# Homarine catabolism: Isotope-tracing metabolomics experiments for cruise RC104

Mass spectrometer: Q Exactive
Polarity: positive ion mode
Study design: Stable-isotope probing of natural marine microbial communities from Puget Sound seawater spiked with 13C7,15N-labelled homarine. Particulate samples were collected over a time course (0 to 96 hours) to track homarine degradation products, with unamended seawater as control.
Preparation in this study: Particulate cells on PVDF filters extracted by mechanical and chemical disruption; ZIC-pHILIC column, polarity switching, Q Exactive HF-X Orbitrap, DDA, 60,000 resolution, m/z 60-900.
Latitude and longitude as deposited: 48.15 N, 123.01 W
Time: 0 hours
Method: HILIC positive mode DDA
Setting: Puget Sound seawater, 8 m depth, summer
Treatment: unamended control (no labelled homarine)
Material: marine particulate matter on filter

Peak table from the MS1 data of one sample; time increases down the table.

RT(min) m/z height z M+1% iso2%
8.72 157.0971 6.2e4 - - -
8.72 136.0617 4.6e4 - - -
8.77 471.3539 2.1e5 1 32 5
8.80 162.1124 1.4e6 1 7 1
8.80 225.9823 2.0e5 - - -
8.82 186.9537 4.9e4 - - -
8.86 152.0566 1.5e6 1 5 -
8.86 148.0967 7.3e5 1 7 -
8.86 146.1174 2.9e5 1 7 -
8.86 158.1539 2.3e5 1 11 -
8.86 227.9802 2.2e5 1 13 -
8.86 82.0143 8.1e4 - - -
8.89 236.1490 8.2e5 1 10 1
8.89 168.0688 1.6e5 1 7 5
8.89 197.1144 6.0e4 - - -
8.89 184.9558 5.2e4 - - -
8.96 121.0319 2.7e6 1 4 4
8.98 82.0143 9.4e4 - - -
8.98 173.0470 8.8e4 - - -
9.00 165.0579 1.3e5 - - -
9.02 129.1022 3.3e5 1 6 -
9.02 189.1232 2.0e5 1 10 -
9.05 160.0967 8.4e5 1 7 -
9.05 180.1017 3.8e5 1 10 -
9.05 166.0861 8.6e4 1 13 -
9.17 228.1341 5.1e4 1 15 -
9.19 82.0143 1.0e5 - - -
9.19 130.0863 5.5e4 - - -
9.21 358.2696 6.8e5 1 21 2
9.26 142.0516 1.2e5 1 11 -
9.31 171.0490 8.7e4 - - -
9.31 161.0920 5.3e4 - - -
9.33 146.0811 1.8e5 1 8 -
9.33 143.0484 1.4e5 - - -
9.33 82.0143 1.1e5 - - -
9.35 155.0814 3.8e6 1 8 -
9.35 141.0508 9.7e5 - - -
9.35 181.0307 1.9e5 - - -
9.38 183.0284 5.4e4 - - -
9.38 313.0000 5.2e4 - - -
9.42 118.0864 6.9e6 1 5 -
9.42 138.0549 1.8e6 - - -
9.42 143.0814 1.1e6 - - -
9.42 124.0412 6.1e5 - - -
9.42 121.0319 4.0e5 - - -
9.42 97.9917 3.5e5 - - -
9.42 152.0472 3.1e5 1 5 28
9.42 76.0763 1.8e5 - - -
9.42 227.1752 1.6e5 - - -
9.42 148.0967 1.4e5 - - -
9.42 156.9905 1.2e5 - - -
9.42 82.0143 1.2e5 - - -
9.42 194.1175 1.1e5 1 9 -
9.42 157.0971 1.1e5 - - -
9.42 136.0617 1.1e5 - - -
9.42 180.1018 8.8e4 - - -
9.42 101.1077 8.5e4 - - -
9.42 199.0375 5.8e4 - - -
9.42 73.0767 5.1e4 - - -
9.42 128.0707 5.1e4 - - -
9.42 197.0395 5.1e4 - - -
9.42 158.9860 4.9e4 - - -
9.42 372.2491 4.8e4 - - -
9.42 168.0687 4.5e4 - - -
9.45 100.0247 7.8e4 - - -
9.47 146.1175 2.7e5 1 7 -
9.47 106.0866 2.0e5 - - -
9.47 259.1473 1.9e5 - - -
9.47 318.1118 6.0e4 - - -
9.47 182.0236 4.7e4 - - -
9.52 116.0708 3.3e6 1 5 -
9.52 70.0658 3.3e5 - - -
9.52 158.1175 1.1e5 1 10 -
9.62 198.0889 6.0e4 1 10 -
9.73 144.1018 1.8e6 1 8 -
9.73 152.0705 1.1e5 1 11 -
9.73 246.0970 7.4e4 - - -
9.82 134.0811 1.8e5 1 8 -
9.82 142.0862 1.3e5 1 8 -
9.84 82.0143 8.8e4 - - -
9.86 260.1490 2.4e5 1 12 -
9.86 145.0607 1.8e5 1 7 -
9.88 470.3698 1.6e5 1 24 4
9.90 235.6884 1.1e5 2 26 -
9.93 166.0861 2.5e5 1 12 -
9.95 132.1018 1.7e7 1 7 -
9.95 245.1858 7.9e5 1 13 -
9.95 143.0814 3.3e5 1 7 -
9.95 133.0989 6.4e4 - - -
9.97 173.0920 5.9e4 - - -
10.02 160.0967 4.8e5 1 8 -
10.04 148.0425 5.7e4 - - -
10.06 137.0514 9.3e4 - - -
10.14 135.0177 4.8e4 - - -
10.16 135.4539 8.2e4 - - -
10.16 182.0811 7.3e4 - - -
10.16 135.0761 6.4e4 - - -
10.18 162.1124 1.5e6 - - -
10.18 134.6422 1.1e5 - - -
10.18 605.0624 5.3e4 - - -
10.21 135.0473 6.2e7 1 6 5
10.21 136.0467 5.4e5 - - -
10.21 63.0270 1.4e5 - - -
10.21 135.4543 1.0e5 - - -
10.21 718.0214 4.7e4 - - -
10.23 82.0143 9.1e4 - - -
10.23 217.9628 4.9e4 - - -
10.25 719.0574 4.9e5 1 6 34
10.25 707.0752 2.5e5 - - -
10.25 177.0434 1.9e5 - - -
10.25 550.0626 7.8e4 - - -
10.27 711.0692 2.1e6 - - -
10.27 709.0723 1.0e6 - - -
10.27 338.0498 3.2e5 - - -
10.27 160.1331 1.7e5 - - -
10.27 553.0584 1.7e5 - - -
10.27 163.1157 1.1e5 - - -
10.27 181.0374 8.1e4 - - -
10.27 874.0730 7.5e4 - - -
10.27 135.0183 5.7e4 - - -
10.27 283.0496 5.4e4 - - -
10.29 146.1174 2.9e6 1 7 -
10.29 713.0661 2.5e6 1 9 81
10.29 717.0603 1.2e6 - - -
10.29 137.0517 2.4e5 - - -
10.29 154.9801 2.3e5 - - -
10.29 187.1076 2.2e5 - - -
10.29 179.0404 2.0e5 - - -
10.29 555.0554 1.0e5 - - -
10.29 205.9862 8.3e4 - - -
10.29 391.0529 6.7e4 - - -
10.29 607.0595 6.0e4 1 45 68
10.31 340.0469 2.7e5 - - -
10.31 342.0440 1.1e5 - - -
10.31 556.0539 6.8e4 - - -
10.31 873.0748 6.7e4 - - -
10.31 499.0563 5.9e4 - - -
10.31 153.9838 4.7e4 - - -
10.33 552.0598 1.9e5 - - -
10.33 161.0920 1.3e5 - - -
10.33 444.0562 1.0e5 1 32 -
10.33 710.0695 9.7e4 - - -
10.33 287.0437 5.3e4 - - -
10.33 91.0295 5.0e4 - - -
10.34 129.0659 9.9e6 1 5 -
10.34 712.0666 1.9e5 - - -
10.34 716.0602 1.6e5 - - -
10.34 554.0568 1.5e5 - - -
10.34 100.0397 1.3e5 - - -
10.34 446.0533 1.1e5 1 25 68
10.34 219.9599 6.6e4 - - -
10.34 130.0629 6.4e4 - - -
10.34 497.0593 5.7e4 - - -
10.34 339.0480 4.9e4 - - -
10.34 875.0716 4.8e4 - - -
10.37 336.0527 1.5e5 - - -
10.37 551.0613 1.4e5 - - -
10.37 285.0466 8.1e4 - - -
10.39 236.1490 2.3e6 1 11 1
10.39 393.0499 7.1e4 - - -
10.39 170.0095 5.0e4 - - -
10.41 718.0570 8.6e4 - - -
10.43 152.9830 3.3e5 - - -
10.43 872.0761 5.5e4 - - -
10.43 156.9774 4.8e4 - - -
10.46 187.1076 7.5e5 1 9 -
10.46 357.2856 3.8e5 1 21 -
10.46 164.9597 1.0e5 1 15 102
10.46 213.0983 8.8e4 - - -
10.46 181.9862 8.8e4 - - -
10.54 196.0067 5.2e5 1 4 -
10.56 255.1072 5.2e4 - - -
10.58 272.1336 1.6e5 1 11 -
10.60 194.0096 6.8e5 - - -
10.60 207.9833 8.9e4 - - -
10.63 195.0763 1.1e5 1 10 -
10.65 114.5585 1.5e5 - - -
10.65 156.0324 8.5e4 - - -
10.67 183.9833 9.0e4 - - -
10.72 209.9871 1.0e5 1 8 -
10.75 198.0104 3.9e5 - - -
10.75 190.1072 1.7e5 - - -
10.75 200.0074 1.3e5 - - -
10.77 198.0039 1.2e5 1 7 -
10.77 90.0554 1.2e5 - - -
10.77 195.0103 8.5e4 - - -
10.79 247.0575 2.2e5 1 7 -
10.79 170.9935 1.2e5 - - -
10.79 172.9907 9.6e4 1 14 -
10.81 289.1390 7.5e4 1 16 -
10.83 156.9839 3.1e5 1 5 -
10.83 115.9576 6.3e4 - - -
10.86 176.1280 8.6e5 1 8 -
10.86 162.0759 1.9e5 1 7 -
10.86 347.1444 1.1e5 1 16 -
10.86 168.9605 7.1e4 - - -
10.86 211.9841 6.2e4 - - -
10.88 161.0140 6.2e4 - - -
10.88 174.9944 5.0e4 - - -
10.95 82.0143 1.1e5 - - -
10.95 158.9809 9.5e4 - - -
10.97 192.1229 1.3e5 1 10 -
10.97 183.0362 7.3e4 1 19 -
10.97 291.9263 6.7e4 1 17 36
10.97 287.9320 6.4e4 1 24 -
10.99 159.0763 8.3e5 1 6 -
10.99 176.0916 2.0e5 - - -
11.01 159.0169 1.5e5 1 5 -
11.01 289.9292 8.9e4 - - -
11.01 174.0872 4.6e4 - - -
11.05 182.0328 1.2e6 1 13 46
11.05 141.0063 4.1e5 1 5 37
11.05 185.0307 5.1e4 - - -
11.05 142.0071 5.0e4 - - -
11.08 252.1439 5.4e6 1 11 1
11.08 126.0219 1.5e5 - - -
11.08 186.0274 5.5e4 - - -
11.10 198.9968 1.1e5 1 24 57
11.10 104.1073 5.4e4 - - -
11.13 240.0218 5.2e4 1 21 64
11.13 214.9743 4.7e4 - - -
11.15 102.0342 1.1e5 - - -
11.19 120.0657 7.2e4 - - -
11.19 314.0003 6.2e4 1 11 -
11.22 239.0211 1.4e5 - - -
11.22 241.0187 6.2e4 - - -
11.24 193.0528 8.4e4 - - -
11.24 167.0676 6.9e4 - - -
11.26 179.0735 2.5e6 1 7 4
11.26 117.0548 1.7e5 - - -
11.31 245.1130 1.7e6 1 12 1
11.31 146.9802 7.0e4 - - -
11.31 206.1022 4.6e4 - - -
11.33 244.2017 4.1e5 1 13 -
11.33 126.0220 2.7e5 - - -
11.35 164.0667 7.0e6 1 13 15
11.35 181.0307 8.1e5 - - -
11.35 144.9820 1.6e5 - - -
11.38 130.0471 1.3e5 - - -
11.38 199.0413 1.2e5 1 6 -
11.38 89.1078 5.5e4 - - -
11.42 258.1099 1.0e6 1 9 1
11.44 132.0767 6.6e5 1 4 1
11.44 209.0477 4.5e5 - - -
11.44 90.0554 2.1e5 1 4 -
11.49 159.0763 9.6e5 1 6 -
11.49 94.5459 2.1e5 - - -
11.49 90.0918 1.8e5 1 5 -
11.51 166.0460 7.5e5 - - -
11.51 148.0425 6.2e4 - - -
11.56 166.0708 7.3e4 - - -
11.58 165.0639 7.1e4 - - -
11.60 225.0204 1.4e5 - - -
11.63 333.1288 6.4e5 1 13 -
11.63 195.0685 6.1e4 - - -
11.65 130.0498 3.3e5 - - -
11.65 120.0656 6.0e4 - - -
11.65 204.0865 5.1e4 - - -
11.68 312.9999 2.2e5 - - -
11.68 314.9974 6.4e4 1 12 -
11.70 147.0763 5.0e5 1 5 -
11.70 84.0449 6.2e4 - - -
11.72 269.0102 8.6e4 - - -
11.81 183.0283 2.2e5 - - -
11.81 96.0812 1.4e5 1 10 -
11.81 339.2638 8.0e4 - - -
11.83 132.1019 2.2e6 1 6 1
11.83 114.0915 4.9e5 1 6 -
11.86 158.1175 6.6e4 1 13 -
11.88 122.0064 1.6e5 - - -
12.02 90.0554 8.1e4 - - -
12.16 216.0630 1.2e5 - - -
12.16 143.0107 5.8e4 - - -
12.21 175.0712 5.7e4 - - -
12.21 106.0501 4.8e4 - - -
12.23 148.0603 1.9e6 1 5 1
12.23 130.0499 4.1e5 1 4 -
12.23 84.0449 2.4e5 1 8 -
12.23 252.0826 7.6e4 - - -
12.23 211.0562 7.2e4 - - -
12.23 76.0399 4.8e4 - - -
12.26 102.0553 7.8e4 - - -
12.40 336.0954 4.9e4 - - -
12.49 104.1073 1.0e5 - - -
12.65 184.0732 7.7e5 1 5 1
12.67 114.5585 1.2e5 - - -
12.72 140.0041 5.2e4 - - -
12.74 166.0460 6.9e5 - - -
12.74 84.0118 6.0e4 - - -
12.79 318.1117 7.4e4 - - -
12.82 134.0447 5.6e4 - - -
12.88 158.0147 4.8e4 - - -
12.98 82.0143 3.4e5 - - -
13.07 122.0064 1.6e5 - - -
13.29 166.0460 7.5e5 - - -
13.31 180.0443 3.1e5 - - -
13.31 231.9827 1.0e5 - - -
13.34 197.0083 3.7e5 - - -
13.52 284.9877 4.8e4 - - -
13.54 199.0058 5.5e4 - - -
13.73 166.0460 7.5e5 - - -
13.87 155.9817 1.9e5 - - -
13.87 84.0118 5.6e4 - - -
14.05 102.0342 1.7e5 - - -
14.15 237.9871 7.6e4 - - -
14.17 95.0495 4.6e4 - - -
14.22 240.9979 4.8e4 - - -
14.24 182.0235 1.5e5 - - -
14.24 195.9742 5.3e4 - - -
14.29 140.0211 1.1e5 - - -
14.29 116.0021 9.5e4 - - -
14.43 204.9942 5.5e4 - - -
14.43 284.0032 5.0e4 - - -
14.45 215.0807 8.8e4 - - -
14.57 95.0495 5.3e4 - - -
14.61 203.9978 2.0e5 1 14 -
14.61 122.5472 1.0e5 - - -
14.63 580.9192 3.8e5 - - -
14.63 245.0242 2.5e5 1 13 6
14.63 236.9850 1.2e5 - - -
14.63 351.9322 5.8e4 - - -
14.65 593.0029 5.7e5 1 6 21
14.65 317.9907 4.7e5 1 12 17
14.65 292.9416 4.1e5 - - -
14.65 707.9968 3.5e5 1 10 27
14.65 333.9681 1.9e5 1 5 12
14.65 822.9907 1.2e5 - - -
14.65 810.9069 1.1e5 1 25 44
14.65 111.0393 1.0e5 - - -
14.65 596.8967 1.0e5 - - -
14.65 407.9355 8.6e4 - - -
14.65 262.0340 6.4e4 - - -
14.65 232.9907 5.9e4 - - -
14.65 367.9580 5.6e4 - - -
14.65 134.0247 5.4e4 - - -
14.68 133.0277 6.5e6 1 0 5
14.68 248.0214 3.4e6 1 0 9
14.68 465.9254 9.5e5 1 14 28
14.68 363.0151 8.7e5 - - -
14.68 391.9579 8.5e5 1 13 20
14.68 260.0010 6.9e5 1 8 -
14.68 230.9949 6.7e5 - - -
14.68 478.0091 5.2e5 1 4 20
14.68 695.9131 3.0e5 1 19 35
14.68 366.9090 2.9e5 - - -
14.68 481.9029 1.9e5 - - -
14.68 137.9830 1.3e5 - - -
14.68 365.0110 1.2e5 - - -
14.68 60.0644 1.1e5 - - -
14.68 368.9420 8.9e4 1 19 27
14.68 420.9008 7.9e4 1 32 -
14.68 494.8682 6.1e4 - - -
14.68 73.5323 5.4e4 - - -
14.68 161.9703 5.1e4 - - -
14.68 293.9906 4.8e4 - - -
14.70 244.0234 2.4e6 1 4 12
14.70 202.9970 1.8e6 1 4 11
14.70 276.9642 1.1e6 1 12 15
14.70 221.0075 5.2e5 1 4 13
14.70 218.9745 4.7e5 1 5 6
14.70 350.9314 4.0e5 - - -
14.70 294.9747 1.6e5 - - -
14.70 582.9152 1.3e5 1 15 -
14.70 252.9767 1.0e5 - - -
14.70 352.9281 8.9e4 1 14 15
14.70 711.8904 7.1e4 - - -
14.70 581.9195 6.0e4 - - -
14.70 95.0495 5.4e4 - - -
14.70 134.0270 4.9e4 - - -
14.70 264.0132 4.6e4 - - -
14.72 222.0082 6.5e4 1 22 -
14.72 384.9338 5.8e4 - - -
14.74 122.0965 3.8e5 - - -
14.74 95.0442 2.3e5 - - -
14.95 215.0807 1.0e5 - - -
14.97 95.0495 4.9e4 - - -
15.06 348.9669 5.6e4 - - -
15.09 224.9788 8.3e4 - - -
15.11 166.0460 7.4e5 - - -
15.18 166.0460 7.3e5 - - -
15.18 143.0107 5.7e4 - - -
15.20 95.0495 5.4e4 - - -
15.41 95.0495 6.0e4 - - -
15.51 95.0495 5.8e4 - - -
15.85 95.0495 6.7e4 - - -
15.89 131.1179 2.9e5 1 8 -
16.29 95.0495 7.2e4 - - -
16.55 95.0495 6.3e4 - - -
16.67 82.5376 9.7e4 - - -
16.67 95.0495 6.9e4 - - -
16.95 165.0639 4.7e4 - - -
17.09 195.9743 5.5e4 - - -
17.32 237.9871 7.5e4 - - -
17.60 84.0118 5.7e4 - - -
17.88 95.0495 8.0e4 - - -
18.27 82.5376 1.1e5 - - -
18.27 95.0495 8.6e4 - - -
18.55 166.0460 6.8e5 - - -
18.55 95.0495 8.6e4 - - -
18.75 102.0341 1.5e5 - - -
